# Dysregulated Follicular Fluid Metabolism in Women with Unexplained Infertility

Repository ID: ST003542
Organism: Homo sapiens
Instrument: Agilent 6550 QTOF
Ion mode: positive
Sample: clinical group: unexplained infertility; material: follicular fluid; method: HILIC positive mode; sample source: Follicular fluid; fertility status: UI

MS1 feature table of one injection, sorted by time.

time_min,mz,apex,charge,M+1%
5.29,197.1376,2.2e4,-,-
5.29,569.3722,1.2e4,1,39
5.29,793.3752,9.9e3,-,-
5.29,479.0741,9.8e3,-,-
5.29,568.3615,9.0e3,-,-
5.35,543.3467,2.0e4,-,-
5.42,504.2614,1.4e5,1,18
5.42,328.1575,5.2e4,1,15
5.42,361.0912,4.3e4,1,23
5.42,627.5291,3.4e4,-,-
5.42,515.3165,2.6e4,1,35
5.42,683.1571,2.2e4,1,38
5.42,682.1594,1.2e4,-,-
5.42,311.1313,1.1e4,-,-
5.42,405.0983,1.0e4,-,-
5.42,674.1734,9.5e3,-,-
5.42,360.0947,9.3e3,-,-
5.42,596.3932,8.9e3,-,-
5.48,455.1154,1.5e5,1,20
5.48,573.3194,5.1e4,1,29
5.48,463.1008,4.7e4,1,24
5.48,601.3505,4.3e4,1,35
5.48,454.1181,2.7e4,-,-
5.48,675.1705,2.5e4,1,38
5.48,462.1038,1.9e4,-,-
5.48,469.1302,1.4e4,1,26
5.48,603.5286,1.2e4,-,-
5.48,821.4058,9.9e3,-,-
5.48,600.3531,8.2e3,-,-
5.48,575.4974,8.0e3,-,-
5.54,572.3226,9.6e3,-,-
5.60,174.1215,1.2e4,-,-
5.67,333.1128,1.7e5,1,13
5.67,138.0538,1.1e5,1,9
5.67,509.2165,7.4e4,1,19
5.67,164.9281,1.3e4,-,-
5.67,276.0865,7.9e3,-,-
5.73,421.1656,2.8e5,1,16
5.73,443.1460,1.2e4,-,-
5.79,245.0611,5.7e4,1,9
